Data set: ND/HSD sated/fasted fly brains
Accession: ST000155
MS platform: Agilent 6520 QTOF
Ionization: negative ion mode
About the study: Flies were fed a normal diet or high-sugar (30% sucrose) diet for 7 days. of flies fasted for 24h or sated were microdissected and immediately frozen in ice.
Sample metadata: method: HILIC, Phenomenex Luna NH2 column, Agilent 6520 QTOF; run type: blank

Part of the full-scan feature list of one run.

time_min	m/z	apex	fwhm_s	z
0.14	212.913	7.3e2	18	-
0.16	293.894	5.7e2	7	-
0.17	358.880	7.8e2	5	-
0.17	380.906	5.3e2	11	-
0.19	186.974	1.0e3	20	-
0.19	176.931	8.3e2	14	-
0.19	253.022	7.1e2	16	-
0.19	135.973	5.5e2	8	-
0.21	969.004	7.9e2	7	-
0.22	265.147	5.4e2	31	-
0.26	135.970	6.6e2	35	-
0.29	285.048	1.1e3	13	-
0.29	150.934	1.0e3	14	-
0.29	338.897	1.0e3	7	-
0.29	176.928	9.9e2	51	-
0.31	312.905	9.8e2	40	-
0.31	254.905	7.6e2	24	-
0.31	294.887	5.9e2	8	-
0.31	173.075	5.2e2	11	-
0.32	414.872	6.6e2	17	-
0.34	435.087	8.4e2	7	-
0.34	370.865	5.6e2	13	-
0.34	195.032	5.2e2	12	-
0.36	417.071	5.7e2	22	-
0.39	214.915	9.4e2	5	-
0.39	165.022	5.9e2	14	-
0.39	173.078	5.4e2	18	-
0.41	352.855	8.2e2	41	-
0.41	294.891	5.3e2	12	-
0.42	358.880	1.0e3	56	-
0.46	196.910	6.2e2	8	-
0.47	325.021	5.4e2	14	-
0.47	388.809	5.2e2	12	-
0.49	358.877	9.5e2	7	-
0.49	435.081	7.4e2	12	-
0.49	354.853	6.9e2	12	-
0.49	256.237	6.3e2	12	-
0.52	137.936	5.9e2	56	-
0.52	723.481	5.2e2	17	-
0.54	285.046	1.2e3	11	1
0.54	311.907	5.5e2	14	-
0.54	314.898	5.4e2	12	-
0.56	171.140	1.1e3	6	-
0.57	129.090	8.1e2	14	-
0.57	209.070	7.4e2	7	-
0.57	364.888	6.6e2	32	-
0.59	120.038	1.1e3	95	-
0.59	214.913	9.1e2	41	-
0.61	370.868	6.3e2	26	-
0.64	186.973	9.8e2	46	-
0.64	338.897	8.8e2	45	-
0.66	205.160	7.5e2	26	-
0.71	134.971	8.0e2	13	-
0.71	807.985	6.9e2	27	-
0.71	253.017	6.2e2	10	-
0.71	129.093	5.5e2	12	-
0.71	259.919	5.4e2	6	-
0.72	198.958	5.2e2	8	-
0.74	356.993	6.9e2	16	-
0.74	212.077	5.6e2	5	-
0.77	152.933	7.1e2	66	-
0.79	1031.976	8.8e2	25	-
0.79	794.010	8.1e2	12	-
0.79	227.198	7.3e2	10	-
0.79	386.817	5.9e2	12	-
0.79	807.997	5.7e2	16	-
0.79	440.873	5.2e2	41	-
0.81	233.045	1.2e3	16	-
0.81	261.057	8.4e2	29	-
0.82	209.934	6.3e2	65	-
0.84	337.895	1.2e3	14	-
0.84	234.919	1.1e3	9	-
0.84	176.983	8.2e2	9	-
0.87	253.021	8.7e2	50	-
0.87	256.235	5.3e2	20	-
0.89	310.900	1.0e3	24	-
0.89	212.915	7.3e2	11	-
0.91	723.484	7.4e2	9	-
0.91	325.027	5.2e2	12	-
0.92	259.920	5.5e2	31	-
0.94	287.913	7.1e2	17	-
0.96	254.907	8.1e2	14	-
0.96	205.160	6.3e2	19	-
0.96	293.889	5.4e2	19	-
1.04	193.056	8.3e2	8	-
1.04	435.082	7.6e2	22	-
1.04	212.913	6.4e2	4	-
1.04	325.017	6.4e2	6	-
1.04	417.074	5.4e2	15	-
1.04	370.868	5.3e2	17	-
1.04	998.015	5.2e2	11	-
1.06	235.179	9.9e2	8	-
1.06	176.981	9.9e2	45	-
1.06	312.905	8.1e2	11	-
1.06	241.215	6.3e2	20	-
1.06	397.863	6.2e2	30	-
1.06	294.892	5.7e2	7	-
1.06	330.909	5.6e2	17	-
1.07	272.881	7.2e2	20	-
1.09	285.046	1.1e3	31	-
1.09	257.924	7.4e2	42	-
1.09	364.885	5.8e2	11	-
1.11	335.904	9.9e2	23	-
1.11	807.993	6.1e2	44	-
1.14	364.889	5.7e2	28	-
1.14	287.913	5.4e2	4	-
1.16	968.997	5.4e2	18	-
1.21	138.941	1.0e3	51	-
1.21	338.892	8.7e2	7	-
1.21	212.074	6.7e2	50	-
1.22	214.910	8.1e2	12	-
1.24	254.905	1.0e3	26	-
1.24	318.883	6.0e2	10	-
1.26	1042.036	6.5e2	48	-
1.26	196.903	6.3e2	12	-
1.26	94.981	5.7e2	71	-
1.26	173.078	5.6e2	35	-
1.29	356.993	5.9e2	22	-
1.29	209.070	5.5e2	6	-
1.31	177.041	1.0e3	8	-
1.32	214.913	7.8e2	6	-
1.34	256.238	7.0e2	36	-
1.36	121.031	8.0e2	17	-
1.36	209.937	5.5e2	9	-
1.37	233.926	1.2e3	9	-
1.37	310.902	1.1e3	9	-
1.37	285.046	1.0e3	17	-
1.37	294.890	6.2e2	20	-
1.37	417.076	6.0e2	6	-
1.37	435.088	6.0e2	14	-
1.37	706.995	5.4e2	41	-
1.39	150.936	8.3e2	10	-
1.39	261.056	6.1e2	9	-
1.41	257.920	6.2e2	12	-
1.42	338.897	7.8e2	16	-
1.42	209.067	6.5e2	16	-
1.42	287.910	6.4e2	26	-
1.44	358.879	7.5e2	29	-
1.44	261.060	6.2e2	8	-
1.46	310.899	1.2e3	20	-
1.46	274.881	6.0e2	14	-
1.47	265.147	6.3e2	47	-
1.49	247.051	1.2e3	5	-
1.51	356.990	5.4e2	8	-
1.51	1042.046	5.4e2	20	-
1.52	254.902	9.2e2	14	-
1.52	199.170	8.4e2	27	-
1.54	605.993	5.4e2	14	-
1.56	312.906	7.3e2	13	-
1.56	209.069	7.2e2	31	-
1.56	338.895	6.8e2	11	-
1.56	727.991	6.4e2	17	-
1.57	214.910	7.8e2	14	-
1.57	259.919	6.6e2	6	-
1.57	263.042	5.3e2	14	-
1.59	185.153	6.2e2	13	-
1.59	456.830	5.5e2	9	-
1.59	294.894	5.4e2	8	-
1.59	339.032	5.2e2	5	-
1.64	135.969	5.9e2	16	-
1.66	727.263	7.1e2	11	-
1.66	623.570	5.9e2	7	-
1.66	695.312	5.8e2	25	-
1.66	388.812	5.8e2	12	-
1.67	364.355	9.6e2	12	-
1.67	711.287	7.2e2	12	1
1.67	138.019	5.9e2	12	-
1.69	371.079	1.3e3	6	-
1.69	235.180	1.2e3	14	-
1.69	297.046	1.2e3	10	-
1.69	150.934	1.0e3	16	-
1.69	227.202	7.8e2	7	-
1.69	387.026	6.8e2	7	-
1.69	476.946	5.9e2	7	-
1.71	327.022	1.3e3	6	-
1.71	268.976	8.5e2	4	-
1.71	224.027	7.6e2	6	-
1.71	129.092	7.1e2	51	-
1.72	193.050	1.2e3	7	-
1.72	348.319	9.2e2	11	-
1.72	429.345	9.1e2	9	-
1.72	727.997	6.4e2	10	-
1.72	212.908	5.4e2	8	-
1.72	373.307	5.4e2	33	-
1.72	112.985	5.4e2	9	-
1.72	386.816	5.2e2	30	-
1.72	225.029	5.2e2	7	-
1.74	311.079	1.2e3	6	-
1.74	410.330	1.0e3	5	-
1.74	983.993	9.7e2	18	-
1.74	374.297	9.7e2	10	-
1.74	364.285	9.5e2	7	-
1.74	357.334	8.6e2	11	-
1.74	706.998	6.6e2	28	-
1.74	403.008	5.8e2	7	-
1.76	400.313	8.4e2	5	-
1.76	369.321	7.2e2	8	-
1.77	398.326	1.3e3	3	1
1.79	420.286	5.2e2	32	-
1.81	261.057	5.7e2	13	-
